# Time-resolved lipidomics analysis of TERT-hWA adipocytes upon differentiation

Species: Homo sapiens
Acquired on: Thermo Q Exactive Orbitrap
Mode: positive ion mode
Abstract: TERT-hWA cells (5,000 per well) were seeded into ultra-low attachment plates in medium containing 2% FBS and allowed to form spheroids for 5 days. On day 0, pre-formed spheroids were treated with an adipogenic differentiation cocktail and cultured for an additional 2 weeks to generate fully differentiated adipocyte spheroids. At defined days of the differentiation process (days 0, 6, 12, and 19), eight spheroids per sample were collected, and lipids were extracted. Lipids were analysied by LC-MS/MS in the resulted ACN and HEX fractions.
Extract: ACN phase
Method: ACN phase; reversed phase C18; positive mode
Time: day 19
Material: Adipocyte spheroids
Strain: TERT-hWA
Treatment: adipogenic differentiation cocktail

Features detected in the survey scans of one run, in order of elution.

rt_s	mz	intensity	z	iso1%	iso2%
100	251.201	7.3e4	-	-	-
100	380.223	7.3e4	-	-	-
100	330.170	6.7e4	-	-	-
100	499.080	6.4e4	-	-	-
100	398.174	4.9e4	-	-	-
100	403.300	4.8e4	-	-	-
100	261.222	3.4e4	-	-	-
100	289.179	3.3e4	-	-	-
100	473.065	3.1e4	-	-	-
100	396.312	2.4e4	-	-	-
100	296.259	2.3e4	-	-	-
100	400.307	2.3e4	-	-	-
100	360.238	2.0e4	-	-	-
103	372.275	1.1e5	-	-	-
103	288.254	9.9e4	-	-	-
103	343.259	9.5e4	-	-	-
103	688.368	8.9e4	-	-	-
103	493.123	6.0e4	-	-	-
103	412.307	5.5e4	-	-	-
103	483.094	4.4e4	-	-	-
103	561.111	3.3e4	-	-	-
103	290.233	2.8e4	-	-	-
103	416.338	2.6e4	-	-	-
103	284.838	1.9e4	-	-	-
103	399.230	1.9e4	-	-	-
106	620.438	9.3e4	-	-	-
106	529.383	8.7e4	-	-	-
106	314.306	6.1e4	-	-	-
106	368.317	5.5e4	-	-	-
106	298.347	5.3e4	-	-	-
106	660.491	4.6e4	-	-	-
106	286.274	4.4e4	-	-	-
108	489.358	1.8e5	-	-	-
108	507.370	1.1e5	2	56	-
108	334.274	3.9e4	-	-	-
108	319.285	3.3e4	-	-	-
111	460.295	1.8e5	-	-	-
111	485.357	1.6e5	-	-	-
111	592.373	1.5e5	-	-	-
111	368.293	1.1e5	-	-	-
111	532.385	1.1e5	-	-	-
111	572.438	8.6e4	-	-	-
111	289.217	7.3e4	-	-	-
111	278.894	6.7e4	-	-	-
111	491.375	6.5e4	-	-	-
111	346.881	4.3e4	-	-	-
111	294.879	3.8e4	-	-	-
111	273.222	3.6e4	-	-	-
111	404.820	3.5e4	-	-	-
111	394.296	2.5e4	-	-	-
111	273.862	2.3e4	-	-	-
111	315.273	1.8e4	-	-	-
114	352.249	1.6e5	-	-	-
114	310.202	1.6e5	-	-	-
114	484.385	1.3e5	-	-	-
114	528.412	1.2e5	-	-	-
114	262.888	1.1e5	-	-	-
114	864.626	1.1e5	-	-	-
114	380.280	1.0e5	-	-	-
114	307.227	9.1e4	-	-	-
114	366.264	7.5e4	-	-	-
114	338.233	7.0e4	-	-	-
114	362.854	5.7e4	-	-	-
114	378.839	4.9e4	-	-	-
114	446.827	3.7e4	-	-	-
114	310.851	3.5e4	-	-	-
114	486.798	3.0e4	-	-	-
114	382.838	2.9e4	-	-	-
114	350.254	2.9e4	-	-	-
114	300.822	2.7e4	-	-	-
114	368.810	2.7e4	-	-	-
114	432.838	2.6e4	-	-	-
114	280.891	2.6e4	-	-	-
114	392.265	2.6e4	-	-	-
114	296.863	2.6e4	-	-	-
114	426.802	2.4e4	-	-	-
114	257.211	2.1e4	-	-	-
114	302.269	1.8e4	-	-	-
116	820.600	1.9e5	-	-	-
116	276.218	1.1e5	-	-	-
116	364.811	5.9e4	-	-	-
116	702.501	5.5e4	-	-	-
116	374.327	4.2e4	-	-	-
116	252.181	3.6e4	-	-	-
116	457.278	2.9e4	-	-	-
116	339.253	2.8e4	-	-	-
116	322.273	2.5e4	-	-	-
116	266.139	2.1e4	-	-	-
119	440.359	1.2e5	-	-	-
119	320.259	1.0e5	-	-	-
119	318.243	9.7e4	-	-	-
119	658.475	8.5e4	-	-	-
119	294.866	6.3e4	-	-	-
119	366.807	2.3e4	-	-	-
119	272.945	2.2e4	-	-	-
122	614.448	1.2e5	-	-	-
122	396.333	1.2e5	-	-	-
122	400.307	9.0e4	-	-	-
122	372.311	4.1e4	-	-	-
122	624.443	2.6e4	-	-	-
122	317.210	2.4e4	-	-	-
125	426.322	1.8e5	-	-	-
125	570.422	1.7e5	1	28	-
125	352.306	1.7e5	-	-	-
125	398.291	1.2e5	-	-	-
125	810.559	5.6e4	-	-	-
125	520.396	5.2e4	-	-	-
125	335.279	4.4e4	-	-	-
125	271.227	4.3e4	-	-	-
125	299.201	3.5e4	-	-	-
125	267.232	2.5e4	-	-	-
125	580.918	2.4e4	-	-	-
125	386.327	2.4e4	-	-	-
127	766.532	9.5e4	-	-	-
127	491.113	6.9e4	-	-	-
127	429.122	6.2e4	-	-	-
127	507.139	5.5e4	-	-	-
127	513.095	5.0e4	-	-	-
127	394.259	3.4e4	-	-	-
127	497.110	3.2e4	-	-	-
127	417.315	3.1e4	-	-	-
130	291.253	1.8e5	1	22	-
130	722.506	1.7e5	-	-	-
130	305.269	1.3e5	-	-	-
130	439.151	1.1e5	-	-	-
130	394.239	4.6e4	-	-	-
130	536.390	4.3e4	-	-	-
130	575.126	3.5e4	-	-	-
130	558.905	2.5e4	-	-	-
132	390.286	1.3e5	-	-	-
132	383.222	1.1e5	-	-	-
132	401.233	1.1e5	-	-	-
132	418.259	1.1e5	-	-	-
132	367.210	8.3e4	-	-	-
132	362.254	7.0e4	-	-	-
132	340.285	4.0e4	-	-	-
132	630.480	4.0e4	-	-	-
132	602.430	3.5e4	-	-	-
132	580.417	3.5e4	-	-	-
132	298.275	3.4e4	-	-	-
132	318.166	2.6e4	-	-	-
132	284.222	2.4e4	-	-	-
135	389.112	1.7e5	-	-	-
135	374.269	1.6e5	-	-	-
135	329.211	1.5e5	-	-	-
135	368.280	7.1e4	-	-	-
135	568.341	6.0e4	-	-	-
135	362.866	5.4e4	-	-	-
135	466.375	5.0e4	-	-	-
135	338.233	4.3e4	-	-	-
135	391.108	3.9e4	-	-	-
135	293.174	3.8e4	-	-	-
135	514.879	3.3e4	-	-	-
135	267.160	2.9e4	-	-	-
135	388.343	2.4e4	-	-	-
135	430.854	2.2e4	-	-	-
138	258.280	1.5e5	-	-	-
138	264.254	1.5e5	-	-	-
138	261.243	1.4e5	-	-	-
138	288.922	1.3e5	-	-	-
138	422.348	1.3e5	-	-	-
138	284.870	1.1e5	-	-	-
138	269.210	9.7e4	-	-	-
138	278.269	8.4e4	-	-	-
138	348.239	6.7e4	-	-	-
138	492.365	6.6e4	-	-	-
138	253.216	4.7e4	-	-	-
138	285.064	3.1e4	-	-	-
140	376.285	1.4e5	-	-	-
140	306.852	1.1e5	-	-	-
140	470.351	5.8e4	-	-	-
140	549.417	5.7e4	-	-	-
140	558.403	4.8e4	-	-	-
140	313.216	4.5e4	-	-	-
140	542.427	4.3e4	-	-	-
140	328.285	3.8e4	-	-	-
140	536.893	2.9e4	-	-	-
140	364.306	2.4e4	-	-	-
140	305.246	2.1e4	-	-	-
140	308.207	1.9e4	-	-	-
143	378.322	1.6e5	-	-	-
143	573.304	1.5e5	-	-	-
143	507.370	9.6e4	-	-	-
143	350.291	7.6e4	-	-	-
143	498.401	5.5e4	-	-	-
143	370.332	2.2e4	-	-	-
146	485.357	1.3e5	-	-	-
146	544.341	1.1e5	1	29	-
146	764.516	1.0e5	-	-	-
146	480.354	8.0e4	1	28	-
146	356.910	7.6e4	-	-	-
146	323.220	6.0e4	-	-	-
146	514.377	5.7e4	-	-	-
146	258.243	4.2e4	-	-	-
146	334.295	3.8e4	-	-	-
146	834.615	2.5e4	-	-	-
146	366.264	2.5e4	-	-	-
146	406.245	2.1e4	-	-	-
146	323.191	2.1e4	-	-	-
146	390.250	2.1e4	-	-	-
